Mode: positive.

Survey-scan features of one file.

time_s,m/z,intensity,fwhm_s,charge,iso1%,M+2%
1064,510.475,1.6e2,6,-,-,-
1064,537.496,1.6e2,7,-,-,-
1064,614.503,2.6e2,8,-,-,-
1064,440.356,2.4e2,6,-,-,-
1064,487.381,2.3e2,25,-,-,-
1064,573.467,2.2e2,28,-,-,-
1064,535.471,2.1e2,6,-,-,-
1064,473.369,2.0e2,33,-,-,-
1064,600.498,2.0e2,5,-,-,-
1064,590.539,1.9e2,5,-,-,-
1064,485.379,1.9e2,44,1,45,-
1064,451.390,1.9e2,13,-,-,-
1064,498.394,1.8e2,20,-,-,-
1064,604.562,1.7e2,7,-,-,-
1064,501.402,1.7e2,18,-,-,-
1064,453.401,1.7e2,43,-,-,-
1065,465.404,2.1e2,12,-,-,-
1065,566.541,1.9e2,4,-,-,-
1065,522.483,1.8e2,4,-,-,-
1065,588.527,1.8e2,8,-,-,-
1065,499.394,1.8e2,43,-,-,-
1065,527.425,1.7e2,9,-,-,-
1065,503.416,2.1e2,12,-,-,-
1065,449.374,2.0e2,29,-,-,-
1065,479.421,1.9e2,11,-,-,-
1065,571.471,1.9e2,12,-,-,-
1065,561.480,1.8e2,7,-,-,-
1066,572.459,2.4e2,13,-,-,-
1066,475.389,2.3e2,28,-,-,-
1066,489.403,2.2e2,11,-,-,-
1066,505.430,2.0e2,27,-,-,-
1066,419.327,2.0e2,24,-,-,-
1066,507.452,1.8e2,4,-,-,-
1066,615.498,1.6e2,3,-,-,-
1066,508.464,1.5e2,3,-,-,-
1066,481.433,1.5e2,10,-,-,-
1066,487.385,2.1e2,4,-,-,-
1066,507.445,2.0e2,4,-,-,-
1066,559.476,1.9e2,5,-,-,-
1066,586.482,1.9e2,6,-,-,-
1066,421.343,1.8e2,26,-,-,-
1067,531.439,2.2e2,3,-,-,-
1067,477.404,2.2e2,25,-,-,-
1067,410.345,2.0e2,67,-,-,-
1067,545.463,1.9e2,12,-,-,-
1067,509.462,1.9e2,6,-,-,-
1067,606.581,1.8e2,5,-,-,-
1067,519.448,1.7e2,5,-,-,-
1067,528.845,1.6e2,4,1,46,-
1067,486.817,6.6e2,4,1,34,64
1069,490.808,1.9e3,2,-,-,-
1069,334.871,1.1e3,3,-,-,-
1069,449.785,8.5e2,2,-,-,-
1069,566.661,7.8e2,2,-,-,-
1069,190.978,6.8e2,3,-,-,-
1069,139.987,3.3e2,2,-,-,-
1069,492.815,2.4e2,2,-,-,-
1069,141.920,7.8e2,4,-,-,-
1069,102.506,7.6e2,2,-,-,-
1069,103.506,5.0e2,2,-,-,-
1069,192.976,4.9e2,2,-,-,-
1069,152.952,3.9e2,2,-,-,-
1069,107.961,3.8e2,2,-,-,-
1069,194.976,3.7e2,2,-,-,-
1069,104.506,3.6e2,2,-,-,-
1069,171.985,3.1e2,2,-,-,-
1069,109.961,2.5e2,2,-,-,-
1069,184.986,2.3e2,3,-,-,-
1070,180.949,8.1e2,3,-,-,-
1070,111.016,7.5e2,3,-,-,-
1070,143.919,6.4e2,3,-,-,-
1070,467.792,2.3e2,3,-,-,-
1070,142.925,1.5e2,3,-,-,-
1070,182.952,7.1e2,5,-,-,-
1071,172.954,6.6e2,3,-,-,-
1071,139.923,4.1e2,5,-,-,-
1071,223.987,2.5e2,4,-,-,-
1071,184.949,2.3e2,6,-,-,-
1071,133.929,1.8e2,4,-,-,-
1071,131.929,3.7e2,3,-,-,-
1071,144.982,2.8e2,3,-,-,-
1073,153.950,2.3e2,9,-,-,-
1074,110.016,4.2e2,14,-,-,-
1074,295.878,2.3e2,10,-,-,-
1075,149.951,4.3e2,12,1,7,62
1075,128.951,2.8e2,18,1,14,-
1075,303.878,1.7e2,10,-,-,-
1076,182.981,5.1e2,15,-,-,-
1076,154.988,4.1e2,17,-,-,-
1076,299.885,1.8e2,9,-,-,-
1076,158.958,7.2e2,18,-,-,-
1076,130.965,3.8e2,18,-,-,-
1076,111.975,2.1e2,17,-,-,-
1078,258.881,3.5e2,18,-,-,-
1079,159.968,1.6e2,19,-,-,-
1081,141.953,8.8e2,32,-,-,-
1082,113.958,8.2e2,28,-,-,-
1082,287.884,3.0e2,13,1,17,-
1083,246.860,2.6e2,16,-,-,-
1093,258.881,1.6e2,10,-,-,-
